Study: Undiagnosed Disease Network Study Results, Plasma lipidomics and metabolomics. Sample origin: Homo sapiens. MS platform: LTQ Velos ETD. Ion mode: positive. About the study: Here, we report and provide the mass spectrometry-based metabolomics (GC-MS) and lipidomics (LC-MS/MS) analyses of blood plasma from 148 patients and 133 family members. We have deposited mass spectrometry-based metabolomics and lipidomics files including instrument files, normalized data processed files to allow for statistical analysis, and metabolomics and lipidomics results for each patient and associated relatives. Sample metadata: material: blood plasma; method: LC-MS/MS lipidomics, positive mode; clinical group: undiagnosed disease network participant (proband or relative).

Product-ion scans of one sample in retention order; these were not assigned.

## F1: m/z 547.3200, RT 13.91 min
341.0408   6 / 345.3241   8 / 373.3297   7 / 417.2418   34 / 433.4425   9 / 459.3701   14 / 470.3430   6 / 471.2655   9 / 486.7233   8 / 487.4336   15 / 489.2510   23 / 503.4388   9 / 511.3059   10 / 512.2760   18 / 528.6616   19 / 529.4862   100 / 530.3596   41 / 538.7474   9

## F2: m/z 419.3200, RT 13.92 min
71.0460   7 / 123.1373   3 / 127.1100   59 / 141.1485   4 / 149.0825   10 / 261.1859   8 / 275.1218   100 / 289.1219   6 / 293.2659   23 / 345.1541   4 / 359.1576   11 / 361.3242   5 / 363.2597   8 / 373.2972   5 / 383.3315   9 / 384.3004   3 / 401.3200   45 / 402.3302   15

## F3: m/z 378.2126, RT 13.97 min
97.1060   33 / 99.0500   64 / 101.1409   39 / 109.1426   11 / 111.1039   36 / 113.1010   42 / 123.1495   23 / 125.1272   11 / 141.1353   22 / 157.1756   21 / 231.1495   10 / 248.2160   20 / 318.1709   25 / 320.3111   10 / 327.2919   10 / 343.2048   12 / 360.2057   100 / 361.2821   81

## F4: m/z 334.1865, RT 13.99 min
99.0943   21 / 101.0929   28 / 113.1104   23 / 115.1549   24 / 149.0522   12 / 157.1537   22 / 167.1984   10 / 169.1940   36 / 171.1947   44 / 246.1361   9 / 257.2162   11 / 274.2914   18 / 275.0326   10 / 298.2940   17 / 299.2050   13 / 306.0568   9 / 316.2769   61 / 317.2418   100

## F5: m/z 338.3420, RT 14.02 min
95.0897   2 / 97.1089   2 / 128.1496   2 / 135.1253   2 / 142.1249   2 / 156.1273   2 / 170.1304   2 / 177.1826   2 / 184.1559   3 / 198.2079   4 / 212.2176   4 / 226.2668   4 / 240.2278   5 / 254.2671   5 / 268.2533   5 / 282.2918   4 / 303.3267   48 / 321.2963   100

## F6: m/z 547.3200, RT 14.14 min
285.2387   7 / 359.1818   8 / 361.2302   7 / 416.4812   7 / 417.2955   26 / 459.2355   16 / 471.3386   8 / 485.3700   7 / 486.7035   7 / 487.3707   20 / 489.3699   14 / 503.1059   12 / 511.5416   9 / 512.3356   11 / 528.5954   19 / 529.4301   100 / 530.3221   49 / 538.7876   8

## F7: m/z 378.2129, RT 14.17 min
97.1064   38 / 98.9903   53 / 101.0194   27 / 113.1340   33 / 115.0817   37 / 123.1144   30 / 141.1192   33 / 155.0715   15 / 157.1054   40 / 159.1068   14 / 171.0413   17 / 193.2474   11 / 248.2381   46 / 318.2844   21 / 342.4160   14 / 343.2123   24 / 360.2293   100 / 361.2766   67

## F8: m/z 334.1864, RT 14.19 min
97.1229   35 / 99.0906   17 / 101.0101   32 / 109.1157   15 / 111.0190   13 / 113.0648   20 / 115.0557   24 / 125.1575   8 / 149.0636   24 / 157.1467   13 / 167.1002   16 / 169.1662   22 / 171.1461   29 / 215.1675   18 / 288.3593   15 / 299.2071   17 / 316.2361   57 / 317.1687   100

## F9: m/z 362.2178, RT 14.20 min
95.0859   6 / 97.0345   10 / 99.0584   16 / 101.0475   9 / 113.0265   14 / 115.0947   10 / 123.1404   10 / 125.0779   4 / 139.0658   4 / 141.0753   5 / 157.1218   9 / 215.1512   4 / 232.2134   5 / 285.2598   4 / 302.2523   4 / 327.2176   7 / 344.3987   22 / 345.1655   100

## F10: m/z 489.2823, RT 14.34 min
283.1552   7 / 317.0153   21 / 327.3206   31 / 328.3124   60 / 335.2570   7 / 359.1214   11 / 377.1816   29 / 401.1960   14 / 415.2727   8 / 429.3031   18 / 431.3085   11 / 445.1730   11 / 453.1538   12 / 454.1766   9 / 470.8163   13 / 471.4387   100 / 472.3023   46 / 480.8046   73

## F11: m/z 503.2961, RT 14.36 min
251.1763   7 / 264.2548   10 / 371.2451   7 / 373.2582   16 / 377.2748   11 / 389.2412   7 / 403.1733   8 / 415.2613   12 / 416.2262   7 / 429.4941   9 / 443.2044   25 / 445.2104   27 / 457.3581   7 / 459.3143   15 / 468.2779   13 / 484.5139   8 / 485.3830   100 / 486.2988   51

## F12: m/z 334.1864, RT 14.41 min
99.0754   25 / 101.1024   34 / 111.1181   20 / 113.1084   25 / 123.0991   15 / 125.1307   16 / 131.0449   12 / 141.1624   13 / 149.0896   18 / 155.1747   13 / 157.1057   24 / 169.1213   34 / 171.2040   22 / 215.1883   29 / 274.2612   13 / 299.2684   14 / 316.2507   71 / 317.2152   100

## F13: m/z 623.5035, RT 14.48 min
145.0815   2 / 159.1609   3 / 169.0355   3 / 171.1196   2 / 185.1344   3 / 211.1935   3 / 213.1373   3 / 239.1652   4 / 253.1988   2 / 293.2032   2 / 313.2523   24 / 337.2809   3 / 367.2633   5 / 493.2554   2 / 567.3262   14 / 605.3448   4 / 606.4371   2 / 623.4961   100

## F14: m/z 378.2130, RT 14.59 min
99.0776   26 / 109.1187   5 / 113.1478   16 / 115.1293   16 / 121.1470   6 / 123.1560   12 / 141.1876   7 / 142.1437   5 / 155.0037   5 / 157.0853   17 / 171.1382   7 / 248.2355   9 / 318.2546   10 / 319.2735   8 / 343.2572   8 / 360.3571   38 / 361.2723   28 / 378.2096   100

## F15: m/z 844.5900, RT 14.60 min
295.1425   15 / 309.2677   18 / 455.4409   13 / 598.5214   14 / 714.3903   34 / 723.4274   21 / 724.6967   20 / 742.3264   19 / 747.4514   14 / 750.7153   19 / 756.4033   25 / 782.9913   21 / 784.4439   57 / 785.5738   68 / 786.5961   49 / 808.3406   23 / 826.5623   100 / 827.5600   46

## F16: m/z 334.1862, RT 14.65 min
97.1253   45 / 99.0465   20 / 109.1087   25 / 115.0920   24 / 137.0307   13 / 149.0999   19 / 167.2146   17 / 169.1219   21 / 171.1211   30 / 215.1606   23 / 274.1765   35 / 276.2446   14 / 288.2720   15 / 298.2664   16 / 299.2704   21 / 306.2578   15 / 316.2855   75 / 317.2044   100

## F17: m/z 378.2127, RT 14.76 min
97.0890   74 / 99.1376   66 / 111.1264   21 / 113.0661   29 / 115.1176   44 / 123.1048   37 / 137.1558   12 / 141.0928   43 / 142.1289   18 / 156.9983   34 / 247.2049   13 / 248.1597   40 / 318.1179   28 / 319.1745   13 / 343.2703   20 / 359.3734   13 / 360.3098   69 / 361.1719   100

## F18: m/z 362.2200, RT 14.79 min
97.0572   13 / 99.0533   21 / 101.0600   10 / 109.1460   5 / 113.1379   20 / 115.1179   7 / 123.1457   8 / 157.0262   7 / 181.0953   5 / 215.2522   6 / 232.2252   6 / 243.2534   7 / 285.1670   4 / 302.2850   12 / 326.2431   6 / 327.2119   13 / 344.3312   27 / 345.1710   100

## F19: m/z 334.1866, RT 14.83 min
99.0963   23 / 109.1083   13 / 111.0797   7 / 115.0399   20 / 123.1213   18 / 125.0987   10 / 131.1270   7 / 149.0794   19 / 157.0878   19 / 167.1416   11 / 169.1671   22 / 171.2029   27 / 204.1650   7 / 215.1898   19 / 274.1296   8 / 299.3506   7 / 316.1684   46 / 317.2600   100

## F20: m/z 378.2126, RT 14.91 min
95.1167   23 / 97.1087   47 / 99.0704   69 / 101.0407   39 / 111.0296   37 / 113.0416   54 / 115.0607   52 / 123.0456   36 / 141.0221   34 / 142.1323   27 / 157.0157   55 / 248.2226   40 / 290.2435   19 / 318.1894   28 / 343.2870   30 / 359.6756   18 / 360.3058   100 / 361.1797   93

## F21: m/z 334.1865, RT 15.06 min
97.0604   31 / 99.1192   18 / 101.0992   29 / 111.1271   12 / 123.1107   15 / 141.1497   10 / 157.1326   19 / 169.1907   36 / 171.1404   41 / 187.0294   11 / 215.1879   17 / 271.1375   11 / 274.1406   20 / 292.2444   18 / 298.0800   11 / 299.1665   19 / 316.1874   71 / 317.2493   100

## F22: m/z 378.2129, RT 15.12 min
95.1210   14 / 99.1135   41 / 101.0181   17 / 109.0664   11 / 113.0598   31 / 115.1143   46 / 123.0831   20 / 141.1006   24 / 155.1447   11 / 157.1526   29 / 159.1088   10 / 171.1904   18 / 231.1842   12 / 248.2348   32 / 318.0467   15 / 343.2826   15 / 360.2431   100 / 361.1230   50

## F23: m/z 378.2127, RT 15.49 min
85.1089   12 / 97.0460   44 / 99.0689   53 / 111.0549   15 / 113.1476   34 / 115.1309   30 / 123.1670   29 / 139.1727   13 / 141.0813   36 / 142.0831   11 / 157.0276   38 / 231.1631   13 / 248.2397   40 / 290.1950   20 / 318.2012   19 / 343.2428   22 / 360.1800   100 / 361.2780   53

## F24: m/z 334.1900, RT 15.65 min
97.0685   26 / 99.0346   22 / 101.1291   32 / 111.1250   18 / 113.1078   31 / 115.1312   26 / 131.1276   16 / 149.1453   16 / 155.1808   11 / 157.0175   19 / 167.1247   12 / 171.0556   54 / 215.2108   22 / 271.2254   13 / 274.1851   20 / 299.2071   30 / 316.2057   78 / 317.1855   100

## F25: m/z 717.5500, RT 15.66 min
184.0863   100 / 587.3810   3 / 593.5026   2 / 640.5200   1 / 657.5026   3 / 659.5430   1 / 699.5676   22 / 700.5081   5

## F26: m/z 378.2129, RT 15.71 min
97.1237   31 / 99.0625   63 / 101.1108   36 / 111.0642   29 / 115.0690   42 / 123.1149   31 / 136.9834   16 / 141.1869   31 / 157.0800   44 / 159.0362   18 / 191.2175   20 / 248.1005   35 / 316.3031   18 / 343.2711   26 / 359.6556   18 / 360.2777   100 / 361.1767   93 / 369.7273   20

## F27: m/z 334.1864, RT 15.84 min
97.1277   20 / 99.0792   16 / 101.0996   22 / 109.1003   16 / 111.0851   11 / 113.1395   22 / 115.0600   22 / 122.8852   14 / 157.1349   24 / 167.1283   21 / 169.0443   31 / 171.0963   30 / 203.9384   13 / 215.1914   20 / 271.2537   11 / 299.1414   20 / 316.1948   100 / 317.1346   89

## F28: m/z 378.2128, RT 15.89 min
97.0407   40 / 99.0969   53 / 111.1046   34 / 113.1257   27 / 123.1449   16 / 137.0713   7 / 141.1047   34 / 142.0639   10 / 157.1684   24 / 185.1517   7 / 195.1789   8 / 203.1094   8 / 248.1872   35 / 290.1826   8 / 318.1708   33 / 343.2730   14 / 360.2657   100 / 361.2927   63

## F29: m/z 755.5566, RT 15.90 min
95.0855   1 / 125.0000   3 / 184.0737   100 / 185.0773   12 / 225.2215   2 / 272.2970   2 / 299.2577   1 / 346.3343   1 / 359.3291   2 / 570.5480   34

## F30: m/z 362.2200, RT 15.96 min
97.0741   12 / 99.0121   15 / 101.1175   8 / 111.1412   7 / 113.0986   10 / 123.1368   6 / 137.1316   4 / 157.0286   14 / 215.1519   6 / 232.1977   7 / 243.2411   6 / 295.1133   4 / 299.2656   4 / 302.2051   7 / 303.1615   5 / 327.1775   10 / 344.3723   30 / 345.1819   100
